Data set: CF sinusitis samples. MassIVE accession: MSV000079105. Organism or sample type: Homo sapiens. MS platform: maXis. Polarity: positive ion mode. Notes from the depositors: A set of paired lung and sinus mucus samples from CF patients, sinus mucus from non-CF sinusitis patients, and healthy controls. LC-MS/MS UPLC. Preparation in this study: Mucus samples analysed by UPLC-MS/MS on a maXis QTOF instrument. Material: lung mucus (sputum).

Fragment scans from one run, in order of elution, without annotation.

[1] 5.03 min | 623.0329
moz:483.4524; rel:100
moz:411.8465; rel:83
moz:336.1489; rel:79
moz:172.1309; rel:76
moz:526.7529; rel:74
moz:616.2142; rel:74
moz:449.8930; rel:73
moz:527.7720; rel:73
moz:372.1867; rel:72
moz:374.1937; rel:70
moz:420.8208; rel:70
moz:424.9339; rel:70
moz:473.8170; rel:69
moz:527.3104; rel:68
moz:140.1496; rel:67
moz:499.8234; rel:65
moz:267.1613; rel:64
moz:498.8102; rel:63

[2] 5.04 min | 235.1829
moz:200.9500; rel:100
moz:212.9268; rel:95
moz:198.9280; rel:92
moz:216.9258; rel:89
moz:140.9943; rel:84
moz:218.9395; rel:84
moz:191.9457; rel:81
moz:140.9164; rel:80
moz:230.9406; rel:77
moz:182.9390; rel:76
moz:208.9495; rel:75
moz:174.9809; rel:73
moz:200.9258; rel:72
moz:221.9268; rel:72
moz:130.9315; rel:68
moz:151.9935; rel:68
moz:191.9870; rel:68
moz:194.9046; rel:66

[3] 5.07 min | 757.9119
moz:120.0797; rel:100
moz:261.1740; rel:40
moz:668.3769; rel:37
moz:184.0733; rel:37
moz:644.0043; rel:35
moz:524.2300; rel:34
moz:731.4216; rel:33
moz:628.7069; rel:30
moz:664.7185; rel:30
moz:740.4270; rel:30
moz:653.2287; rel:29
moz:542.3466; rel:29
moz:418.8512; rel:28
moz:691.2232; rel:27
moz:645.0171; rel:27
moz:645.2874; rel:27
moz:678.6965; rel:26
moz:690.7053; rel:26

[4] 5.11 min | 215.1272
moz:164.9273; rel:100
moz:156.9637; rel:61
moz:129.9677; rel:54
moz:170.9657; rel:53
moz:191.9154; rel:53
moz:183.9356; rel:49
moz:182.9356; rel:49
moz:135.9732; rel:48
moz:200.9410; rel:47
moz:173.9268; rel:45
moz:133.9801; rel:44
moz:107.9648; rel:43
moz:166.9326; rel:42
moz:146.9135; rel:41
moz:113.9643; rel:39
moz:124.9773; rel:39
moz:142.9864; rel:37
moz:176.9583; rel:37

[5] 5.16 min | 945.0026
moz:168.0713; rel:100
moz:448.7666; rel:84
moz:807.7543; rel:76
moz:339.1293; rel:69
moz:154.0442; rel:67
moz:220.1839; rel:67
moz:843.0826; rel:65
moz:791.9382; rel:63
moz:101.0722; rel:58
moz:607.7314; rel:54
moz:851.5986; rel:53
moz:754.4265; rel:51
moz:732.7894; rel:49
moz:197.0945; rel:47
moz:445.1859; rel:47
moz:547.2380; rel:46
moz:760.7424; rel:45
moz:842.7186; rel:45

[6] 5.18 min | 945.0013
moz:730.6628; rel:100
moz:899.3689; rel:82
moz:213.1650; rel:81
moz:524.3075; rel:78
moz:217.1410; rel:77
moz:945.0049; rel:73
moz:791.9719; rel:71
moz:207.0981; rel:70
moz:793.6530; rel:67
moz:159.0793; rel:64
moz:169.0687; rel:63
moz:276.1323; rel:63
moz:136.0800; rel:60
moz:912.3911; rel:60
moz:168.0610; rel:52
moz:502.2468; rel:52
moz:329.2265; rel:51
moz:526.1639; rel:49

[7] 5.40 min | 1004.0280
moz:943.9969; rel:100
moz:818.1669; rel:54
moz:367.1435; rel:50
moz:515.2556; rel:47
moz:873.1112; rel:46
moz:357.1790; rel:45
moz:891.2523; rel:44
moz:782.6628; rel:41
moz:418.1754; rel:39
moz:637.7816; rel:39
moz:945.9804; rel:39
moz:715.7095; rel:38
moz:945.0049; rel:35
moz:962.6229; rel:35
moz:528.1882; rel:32
moz:833.2185; rel:30
moz:107.9668; rel:29
moz:878.7835; rel:29

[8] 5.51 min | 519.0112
moz:442.4984; rel:100
moz:452.1204; rel:68
moz:452.8274; rel:63
moz:451.4901; rel:62
moz:489.4924; rel:60
moz:404.8689; rel:57
moz:480.4917; rel:55
moz:351.8393; rel:54
moz:205.0582; rel:53
moz:383.3773; rel:53
moz:414.1884; rel:52
moz:442.6784; rel:52
moz:441.8120; rel:51
moz:442.9883; rel:50
moz:416.9512; rel:49
moz:507.9989; rel:49
moz:498.5015; rel:48
moz:387.7188; rel:48

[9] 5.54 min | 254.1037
moz:236.9850; rel:100
moz:216.9339; rel:75
moz:234.9428; rel:71
moz:230.9295; rel:62
moz:192.9424; rel:59
moz:221.9475; rel:55
moz:113.0631; rel:54
moz:131.0909; rel:54
moz:236.9469; rel:54
moz:221.9268; rel:52
moz:140.9150; rel:50
moz:169.0817; rel:45
moz:248.9379; rel:45
moz:239.9319; rel:45
moz:248.9840; rel:45
moz:173.9320; rel:44
moz:239.3019; rel:44
moz:170.9583; rel:43

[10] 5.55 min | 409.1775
moz:409.1824; rel:100
moz:274.8962; rel:50
moz:316.8461; rel:46
moz:350.8787; rel:43
moz:352.8776; rel:43
moz:368.8915; rel:31
moz:338.8911; rel:30
moz:334.8578; rel:29
moz:315.8417; rel:28
moz:327.8846; rel:27
moz:315.2309; rel:27
moz:284.8852; rel:26
moz:289.9156; rel:26
moz:307.2566; rel:26
moz:308.9124; rel:26
moz:351.8430; rel:25
moz:331.2301; rel:24
moz:323.2235; rel:24

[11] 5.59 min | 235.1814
moz:200.9461; rel:100
moz:114.0344; rel:62
moz:148.9322; rel:60
moz:174.9335; rel:58
moz:182.9350; rel:58
moz:121.0286; rel:56
moz:195.9256; rel:53
moz:116.9323; rel:52
moz:194.9129; rel:52
moz:119.0822; rel:51
moz:134.9494; rel:51
moz:182.1155; rel:50
moz:191.9457; rel:50
moz:101.9465; rel:48
moz:178.9201; rel:47
moz:196.9457; rel:47
moz:181.2035; rel:47
moz:125.9403; rel:46

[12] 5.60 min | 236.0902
moz:135.0809; rel:100
moz:107.0848; rel:63
moz:98.9752; rel:36
moz:110.9747; rel:32
moz:156.0442; rel:30
moz:142.0465; rel:25
moz:134.9424; rel:21
moz:105.0340; rel:18
moz:159.0052; rel:18
moz:200.9264; rel:18
moz:155.9148; rel:17
moz:149.0537; rel:16
moz:181.0213; rel:16
moz:201.9466; rel:16
moz:165.0201; rel:15
moz:216.9374; rel:15
moz:128.9793; rel:14
moz:209.0186; rel:14

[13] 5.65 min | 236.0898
moz:107.0872; rel:100
moz:135.0803; rel:70
moz:158.9940; rel:56
moz:198.9233; rel:48
moz:155.0032; rel:45
moz:110.9770; rel:43
moz:230.9346; rel:38
moz:124.9862; rel:37
moz:150.0467; rel:36
moz:106.0829; rel:35
moz:191.9374; rel:34
moz:123.0359; rel:34
moz:96.0228; rel:33
moz:234.1059; rel:31
moz:108.0889; rel:31
moz:184.9356; rel:30
moz:119.0910; rel:30
moz:136.9403; rel:30

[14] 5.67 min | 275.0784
moz:135.0810; rel:100
moz:214.9211; rel:38
moz:169.0506; rel:31
moz:210.9566; rel:28
moz:119.0879; rel:24
moz:178.9468; rel:24
moz:161.0483; rel:23
moz:180.9521; rel:23
moz:157.0526; rel:22
moz:112.9193; rel:20
moz:176.9397; rel:20
moz:195.9194; rel:20
moz:165.0533; rel:20
moz:204.9414; rel:20
moz:158.9962; rel:19
moz:114.0344; rel:19
moz:221.9250; rel:19
moz:97.9928; rel:18

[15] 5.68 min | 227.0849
moz:145.0092; rel:100
moz:158.9704; rel:74
moz:191.9420; rel:72
moz:192.9617; rel:68
moz:200.9466; rel:62
moz:193.9538; rel:51
moz:154.0541; rel:50
moz:97.0611; rel:46
moz:160.9675; rel:46
moz:101.9539; rel:44
moz:98.9743; rel:40
moz:160.9852; rel:40
moz:135.0812; rel:39
moz:113.9643; rel:38
moz:116.9711; rel:37
moz:182.9356; rel:37
moz:130.9987; rel:36
moz:142.9604; rel:36

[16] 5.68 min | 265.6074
moz:135.0826; rel:100
moz:169.0504; rel:73
moz:156.0428; rel:60
moz:114.0302; rel:50
moz:202.9490; rel:47
moz:112.9912; rel:45
moz:136.9324; rel:37
moz:119.0900; rel:34
moz:231.9307; rel:34
moz:215.9314; rel:33
moz:250.9075; rel:33
moz:246.9292; rel:33
moz:124.0379; rel:32
moz:220.9347; rel:32
moz:96.0228; rel:31
moz:149.0343; rel:31
moz:213.9415; rel:30
moz:120.0279; rel:29

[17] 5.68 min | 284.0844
moz:135.0812; rel:100
moz:205.9483; rel:85
moz:262.9286; rel:82
moz:224.8985; rel:79
moz:244.9754; rel:76
moz:251.9078; rel:75
moz:200.9523; rel:71
moz:169.0454; rel:70
moz:254.9208; rel:68
moz:174.9888; rel:65
moz:107.0877; rel:64
moz:241.9353; rel:61
moz:244.9169; rel:61
moz:148.9954; rel:60
moz:192.8953; rel:58
moz:230.9346; rel:57
moz:220.9376; rel:56
moz:217.8806; rel:55

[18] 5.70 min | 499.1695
moz:437.1945; rel:100
moz:438.1944; rel:52
moz:471.1608; rel:35
moz:269.0689; rel:32
moz:366.1070; rel:32
moz:319.0874; rel:31
moz:186.0171; rel:29
moz:341.8138; rel:27
moz:365.0957; rel:25
moz:191.0396; rel:24
moz:253.0716; rel:23
moz:185.0135; rel:23
moz:198.9906; rel:23
moz:227.0946; rel:21
moz:251.0542; rel:21
moz:312.2690; rel:21
moz:359.8507; rel:21
moz:252.9165; rel:21

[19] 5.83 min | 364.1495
moz:136.9221; rel:100
moz:172.9423; rel:56
moz:192.8843; rel:31
moz:362.2369; rel:15
moz:183.9059; rel:15
moz:295.9173; rel:14
moz:292.9134; rel:14
moz:306.9008; rel:14
moz:242.9207; rel:13
moz:245.9201; rel:13
moz:324.8644; rel:13
moz:276.8637; rel:13
moz:322.1903; rel:13
moz:223.0222; rel:12
moz:225.1672; rel:12
moz:133.9732; rel:12
moz:233.9202; rel:12
moz:284.8952; rel:12

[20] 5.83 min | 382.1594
moz:154.9323; rel:100
moz:346.8547; rel:53
moz:302.8975; rel:50
moz:136.9265; rel:48
moz:231.9125; rel:47
moz:301.8178; rel:43
moz:314.8853; rel:43
moz:172.9491; rel:41
moz:166.9997; rel:39
moz:331.2229; rel:38
moz:358.8698; rel:37
moz:232.9563; rel:37
moz:269.9270; rel:36
moz:327.8846; rel:35
moz:230.9376; rel:35
moz:224.0160; rel:34
moz:244.9224; rel:34
moz:348.8889; rel:34

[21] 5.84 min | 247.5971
moz:135.0803; rel:100
moz:107.0844; rel:77
moz:191.9402; rel:66
moz:124.0468; rel:53
moz:98.9762; rel:52
moz:110.9768; rel:40
moz:140.9861; rel:36
moz:200.9494; rel:36
moz:182.9329; rel:34
moz:133.0397; rel:32
moz:184.9681; rel:32
moz:173.9289; rel:31
moz:134.0361; rel:31
moz:208.9438; rel:30
moz:239.9366; rel:30
moz:203.0624; rel:30
moz:143.0036; rel:29
moz:147.0414; rel:29

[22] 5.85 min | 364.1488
moz:136.9220; rel:100
moz:154.9310; rel:96
moz:301.3651; rel:61
moz:303.8647; rel:61
moz:210.8786; rel:60
moz:284.8952; rel:58
moz:291.8912; rel:57
moz:254.1302; rel:57
moz:290.8924; rel:55
moz:362.2487; rel:54
moz:190.9763; rel:52
moz:256.8979; rel:52
moz:281.9334; rel:52
moz:269.9106; rel:51
moz:342.9037; rel:51
moz:357.2392; rel:51
moz:281.0219; rel:50
moz:332.0129; rel:50

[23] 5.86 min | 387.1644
moz:136.9227; rel:100
moz:154.9325; rel:43
moz:305.1090; rel:26
moz:172.9441; rel:24
moz:323.1256; rel:16
moz:341.1345; rel:15
moz:278.1666; rel:10
moz:190.9543; rel:10
moz:354.8695; rel:9
moz:360.1490; rel:8
moz:104.0105; rel:8
moz:201.9805; rel:8
moz:300.9057; rel:8
moz:182.9652; rel:8
moz:335.8716; rel:8
moz:279.1101; rel:7
moz:192.8843; rel:7
moz:138.9177; rel:7

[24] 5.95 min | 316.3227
moz:316.3253; rel:100
moz:234.9105; rel:34
moz:133.0671; rel:24
moz:240.9303; rel:24
moz:312.9200; rel:24
moz:134.9439; rel:24
moz:247.1204; rel:24
moz:231.9368; rel:23
moz:99.0417; rel:22
moz:205.9169; rel:22
moz:254.2825; rel:22
moz:253.9113; rel:21
moz:261.9207; rel:20
moz:188.9739; rel:20
moz:214.9207; rel:20
moz:282.9067; rel:20
moz:272.2929; rel:19
moz:300.3156; rel:19

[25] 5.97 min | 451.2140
moz:451.2156; rel:100
moz:347.2440; rel:19
moz:320.8378; rel:18
moz:324.3552; rel:16
moz:334.8605; rel:16
moz:324.2369; rel:15
moz:328.8691; rel:14
moz:352.3173; rel:14
moz:357.8714; rel:14
moz:422.8605; rel:13
moz:338.8398; rel:12
moz:357.9053; rel:12
moz:371.1585; rel:12
moz:134.9471; rel:12
moz:352.9227; rel:12
moz:449.2938; rel:12
moz:317.0738; rel:12
moz:303.1123; rel:11

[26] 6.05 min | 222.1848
moz:134.9405; rel:100
moz:140.9606; rel:91
moz:101.9497; rel:55
moz:116.9356; rel:53
moz:176.9849; rel:49
moz:158.9671; rel:46
moz:163.9685; rel:41
moz:171.9873; rel:35
moz:119.9582; rel:33
moz:162.9507; rel:32
moz:124.9484; rel:32
moz:174.9819; rel:30
moz:120.9564; rel:29
moz:194.9907; rel:29
moz:157.9868; rel:28
moz:114.9544; rel:27
moz:122.9498; rel:26
moz:156.9478; rel:26

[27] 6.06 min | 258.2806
moz:236.9521; rel:100
moz:200.9274; rel:89
moz:218.9341; rel:59
moz:234.9456; rel:54
moz:254.9647; rel:49
moz:198.9186; rel:39
moz:177.0880; rel:38
moz:230.9419; rel:33
moz:142.9888; rel:32
moz:187.9166; rel:30
moz:162.9227; rel:29
moz:184.9503; rel:29
moz:155.9223; rel:29
moz:256.3011; rel:29
moz:215.8876; rel:28
moz:124.9693; rel:27
moz:140.9565; rel:27
moz:200.8874; rel:26

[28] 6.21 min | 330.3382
moz:312.3288; rel:100
moz:330.3415; rel:77
moz:245.8733; rel:72
moz:232.9441; rel:51
moz:269.9237; rel:50
moz:251.9124; rel:48
moz:269.9957; rel:48
moz:230.9225; rel:45
moz:106.0869; rel:43
moz:250.9264; rel:42
moz:318.3935; rel:42
moz:272.9830; rel:40
moz:212.9239; rel:39
moz:202.9688; rel:38
moz:242.0932; rel:38
moz:152.9519; rel:37
moz:215.8905; rel:37
moz:297.8857; rel:37

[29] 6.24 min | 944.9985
moz:617.2966; rel:100
moz:442.2556; rel:79
moz:819.7103; rel:79
moz:186.1257; rel:73
moz:838.7830; rel:73
moz:455.2616; rel:72
moz:785.6835; rel:72
moz:761.0883; rel:63
moz:832.2594; rel:62
moz:883.9238; rel:62
moz:770.6827; rel:58
moz:792.6440; rel:53
moz:813.6929; rel:53
moz:820.3543; rel:52
moz:842.6377; rel:52
moz:797.3127; rel:51
moz:941.4744; rel:46
moz:838.3968; rel:45

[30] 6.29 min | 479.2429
moz:479.2422; rel:100
moz:387.1782; rel:37
moz:382.3142; rel:37
moz:403.3046; rel:36
moz:318.8873; rel:35
moz:195.0546; rel:34
moz:459.2620; rel:33
moz:286.8806; rel:30
moz:423.1779; rel:30
moz:295.8967; rel:30
moz:429.8176; rel:29
moz:463.8455; rel:29
moz:340.3949; rel:28
moz:365.8176; rel:27
moz:439.2765; rel:27
moz:351.1303; rel:27
moz:290.8958; rel:26
moz:372.8282; rel:26
